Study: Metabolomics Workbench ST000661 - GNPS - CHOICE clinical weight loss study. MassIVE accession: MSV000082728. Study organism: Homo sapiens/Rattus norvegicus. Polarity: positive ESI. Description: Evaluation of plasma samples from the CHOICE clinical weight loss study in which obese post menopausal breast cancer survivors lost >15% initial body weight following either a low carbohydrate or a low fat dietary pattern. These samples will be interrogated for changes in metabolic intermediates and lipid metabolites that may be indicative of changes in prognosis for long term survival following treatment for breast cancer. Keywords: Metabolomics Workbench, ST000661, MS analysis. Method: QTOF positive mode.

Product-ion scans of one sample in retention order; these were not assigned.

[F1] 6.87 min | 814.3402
[124.9997, 7]
[184.0737, 100]
[185.0764, 23]
[186.0775, 14]
[810.6023, 22]
[811.6031, 4]

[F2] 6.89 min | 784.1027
[184.0736, 100]
[185.0771, 4]
[185.0843, 5]

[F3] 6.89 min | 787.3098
[125.0003, 5]
[184.0739, 100]
[185.0763, 8]

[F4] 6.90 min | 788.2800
[125.0009, 5]
[184.0739, 100]
[185.0770, 22]

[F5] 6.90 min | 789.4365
[184.0735, 100]
[185.0769, 34]
[186.0786, 20]
[787.1230, 5]

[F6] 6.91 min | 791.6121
[184.0732, 11]
[185.0792, 5]
[186.0778, 6]
[187.0810, 2]
[526.3234, 2]
[605.5479, 3]
[606.5524, 18]
[606.5917, 2]
[611.5713, 2]
[628.5442, 2]
[628.5866, 2]
[629.5833, 2]
[629.6124, 1]
[650.5237, 5]
[748.5024, 2]
[789.1033, 2]
[791.6157, 100]

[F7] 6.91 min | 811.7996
[125.0005, 6]
[184.0741, 100]
[185.0764, 34]
[809.0314, 16]

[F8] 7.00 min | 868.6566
[184.0732, 12]
[810.6024, 100]
[868.6540, 22]

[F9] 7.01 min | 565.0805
[116.9672, 5]
[195.0356, 32]
[237.0827, 8]
[310.9965, 11]
[329.0102, 18]
[371.0550, 100]
[565.0746, 5]

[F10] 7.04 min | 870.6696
[184.0727, 15]
[812.6192, 100]
[870.6618, 17]

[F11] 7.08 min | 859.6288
[654.5519, 9]
[675.5314, 13]
[676.5342, 84]
[799.5255, 10]
[800.5269, 100]

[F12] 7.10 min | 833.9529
[125.0020, 20]
[184.0739, 100]
[492.3379, 7]
[510.3587, 18]
[579.5328, 7]
[650.5153, 15]
[762.6053, 48]
[774.5131, 22]
[775.6190, 4]

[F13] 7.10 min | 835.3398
[125.0026, 15]
[184.0722, 100]
[184.0981, 16]
[507.3702, 17]
[552.3467, 18]
[811.6009, 5]
[833.5848, 33]

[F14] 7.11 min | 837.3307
[125.0000, 5]
[184.0733, 100]
[185.0763, 10]

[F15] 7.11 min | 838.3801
[184.0731, 100]
[185.0759, 22]
[186.0778, 6]

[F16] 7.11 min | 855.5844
[124.9971, 19]
[184.0706, 100]
[185.0724, 51]
[186.0811, 66]
[506.3603, 23]
[552.3457, 64]
[713.4532, 50]
[714.5999, 45]
[839.6198, 36]
[839.6421, 12]

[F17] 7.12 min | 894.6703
[184.0728, 11]
[675.5311, 5]
[836.6190, 100]
[894.6733, 15]

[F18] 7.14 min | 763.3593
[125.0002, 5]
[184.0729, 100]
[185.0755, 12]

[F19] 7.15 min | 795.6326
[184.0733, 100]
[185.0766, 12]
[653.5558, 6]
[654.5560, 82]
[793.0973, 5]

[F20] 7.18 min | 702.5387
[292.3053, 7]
[313.2732, 19]
[339.2917, 21]
[355.0613, 2]
[364.2587, 12]
[390.2794, 14]
[470.3956, 2]
[561.5287, 13]
[702.5439, 100]

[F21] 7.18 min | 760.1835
[184.0737, 100]

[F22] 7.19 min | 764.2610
[125.0005, 6]
[184.0732, 100]
[185.0768, 18]
[761.1816, 8]
[762.1766, 14]

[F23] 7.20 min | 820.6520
[184.0730, 26]
[762.6013, 100]

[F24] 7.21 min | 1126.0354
[184.0733, 13]
[574.5167, 100]
[742.5529, 5]
[762.5765, 8]
[1065.6647, 6]

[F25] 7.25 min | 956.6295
[184.0734, 19]
[762.6010, 100]
[788.6169, 8]
[956.6298, 27]

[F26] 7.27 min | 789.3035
[125.0008, 5]
[184.0736, 100]
[185.0758, 7]

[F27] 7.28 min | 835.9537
[124.9997, 7]
[184.0733, 100]
[185.0760, 8]
[610.5938, 8]
[628.5368, 4]
[650.5956, 5]
[651.5861, 11]
[651.6132, 4]
[652.5893, 49]
[775.5851, 10]
[776.5861, 78]
[810.6008, 4]
[811.6207, 8]
[832.9274, 7]
[832.9892, 8]

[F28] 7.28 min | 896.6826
[184.0735, 36]
[811.6016, 15]
[838.6331, 100]

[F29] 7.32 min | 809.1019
[184.0733, 70]
[506.3616, 18]
[603.5300, 19]
[624.5581, 20]
[624.5775, 7]
[625.5693, 87]
[725.5032, 14]
[748.5721, 14]
[749.5179, 29]
[749.5469, 7]
[749.5753, 75]
[774.5693, 22]
[784.5814, 91]
[809.0936, 100]

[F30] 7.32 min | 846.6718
[184.0727, 16]
[788.6125, 100]

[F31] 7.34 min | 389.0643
[116.9686, 34]
[134.9794, 5]
[195.0359, 100]
[371.0558, 15]
[389.0681, 5]

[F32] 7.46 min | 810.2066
[616.1769, 100]
[810.2084, 90]

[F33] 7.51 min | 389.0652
[116.9682, 33]
[134.9786, 5]
[195.0357, 100]
[371.0553, 18]
[389.0672, 6]

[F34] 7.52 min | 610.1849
[147.0646, 2]
[221.0845, 11]
[266.9991, 11]
[281.0513, 11]
[326.9655, 3]
[355.0701, 57]
[371.1028, 2]
[400.9854, 7]
[415.0374, 5]
[489.0567, 2]
[610.1843, 100]

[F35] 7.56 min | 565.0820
[195.0358, 28]
[310.9959, 5]
[329.0067, 13]
[371.0541, 100]
[565.0850, 7]

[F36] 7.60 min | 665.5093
[383.1411, 1]
[384.1440, 1]
[385.1454, 1]
[439.2033, 3]
[440.2068, 4]
[441.2087, 4]
[495.2645, 6]
[496.2697, 11]
[497.2737, 14]
[551.3276, 2]
[552.3309, 8]
[553.3360, 16]
[608.3942, 4]
[609.3977, 21]
[665.5065, 100]

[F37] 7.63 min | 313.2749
[57.0725, 8]
[91.0574, 100]
[123.1140, 6]
[149.0242, 43]
[205.0925, 7]

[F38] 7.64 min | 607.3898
[383.1364, 18]
[439.1854, 4]
[439.2028, 20]
[495.2675, 60]
[510.3346, 3]
[551.3303, 50]
[607.3874, 100]

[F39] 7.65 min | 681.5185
[495.2658, 6]
[496.2699, 11]
[552.3320, 18]
[608.3939, 22]
[664.4558, 100]

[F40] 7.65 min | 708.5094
[495.2639, 37]
[551.3325, 36]
[552.3268, 6]
[565.6201, 6]
[607.3982, 38]
[663.4524, 83]
[708.5131, 100]

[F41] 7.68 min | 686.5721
[163.1515, 4]
[217.1934, 10]
[297.2640, 6]
[315.2675, 13]
[339.2876, 21]
[339.3167, 6]
[365.3075, 30]
[387.2893, 13]
[389.2990, 5]
[389.3177, 13]
[651.5282, 55]
[669.5237, 8]
[669.5512, 100]
[686.5643, 93]

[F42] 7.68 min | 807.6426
[125.0020, 3]
[184.0727, 74]
[185.0756, 3]
[390.2905, 5]
[418.3047, 4]
[624.5392, 10]
[666.5798, 4]
[749.6089, 4]
[749.6323, 9]
[778.1068, 13]
[790.6324, 23]
[807.6378, 100]

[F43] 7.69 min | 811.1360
[184.0724, 27]
[616.1982, 12]
[617.1807, 100]
[626.5803, 93]
[627.5853, 46]
[750.5410, 10]
[750.5772, 89]
[751.5781, 76]

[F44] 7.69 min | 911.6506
[554.3346, 4]
[613.3903, 1]
[630.6085, 1]
[652.6000, 25]
[762.5383, 2]
[776.5936, 13]
[776.6241, 3]
[792.5614, 2]
[835.6583, 9]
[835.6874, 4]
[852.5789, 4]
[911.6533, 100]

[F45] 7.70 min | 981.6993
[184.0735, 14]
[787.6662, 100]
[981.6995, 22]

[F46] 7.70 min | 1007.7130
[184.0729, 13]
[813.6219, 4]
[813.6833, 100]
[1007.7159, 27]

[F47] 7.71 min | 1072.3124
[184.0780, 1]
[266.9939, 1]
[281.0495, 3]
[297.0902, 2]
[341.0134, 5]
[355.0702, 14]
[369.1299, 1]
[371.1018, 15]
[371.1328, 3]
[429.0859, 8]
[445.1214, 10]
[503.1059, 4]
[519.1478, 4]
[577.1248, 3]
[1021.2615, 1]
[1037.2646, 17]
[1037.2970, 1]
[1037.3212, 4]
[1072.3060, 100]

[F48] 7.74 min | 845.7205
[184.0733, 25]
[786.5558, 9]
[787.6006, 18]
[787.6700, 100]
[845.7092, 21]

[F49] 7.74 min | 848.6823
[184.0730, 21]
[575.5036, 5]
[789.5761, 4]
[790.6313, 100]

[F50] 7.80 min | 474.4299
[165.0900, 58]
[195.0363, 3]
[237.0832, 11]
[238.0904, 6]
[429.3646, 6]
[474.4325, 100]

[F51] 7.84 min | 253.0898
[59.0638, 45]
[116.9686, 79]
[134.9790, 8]
[195.0359, 100]
[253.0905, 10]

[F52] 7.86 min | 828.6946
[184.0729, 21]
[185.0760, 2]
[645.4973, 1]
[687.5761, 1]
[769.4813, 2]
[769.5202, 1]
[793.6338, 1]
[810.6624, 1]
[826.0657, 1]
[828.6982, 100]

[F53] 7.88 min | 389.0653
[116.9687, 31]
[134.9789, 4]
[195.0364, 100]
[371.0549, 17]
[389.0660, 4]

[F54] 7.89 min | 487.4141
[116.9691, 18]
[146.8727, 10]
[148.8868, 9]
[151.0716, 4]
[165.0921, 32]
[177.0863, 11]
[179.0649, 6]
[195.0380, 17]
[203.1027, 19]
[205.1291, 8]
[217.1275, 15]
[232.9816, 11]
[245.1675, 7]
[293.2091, 10]
[324.9057, 8]
[427.0102, 100]
[427.0451, 6]
[427.3597, 61]
[445.0278, 9]
[445.3731, 38]
[487.4135, 87]

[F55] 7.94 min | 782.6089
[184.0728, 33]
[391.3187, 4]
[641.5835, 100]

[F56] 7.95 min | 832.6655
[184.0726, 9]
[185.0770, 1]
[361.2773, 1]
[627.5327, 1]
[649.5182, 15]
[773.5117, 16]
[832.6634, 100]

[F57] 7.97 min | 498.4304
[70.0660, 8]
[165.0900, 19]
[165.1024, 3]
[372.9655, 11]
[429.3721, 6]
[498.4306, 100]

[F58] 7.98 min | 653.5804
[59.0633, 28]
[59.0781, 4]
[356.2930, 5]
[620.5192, 20]
[635.6078, 2]
[653.5739, 100]

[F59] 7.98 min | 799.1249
[217.0168, 57]
[411.0461, 100]
[587.0573, 13]
[605.0763, 25]
[781.0948, 6]

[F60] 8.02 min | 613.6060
[313.2747, 15]
[314.2778, 15]
[339.2896, 13]
[340.2932, 16]
[578.5241, 100]
[596.5387, 4]
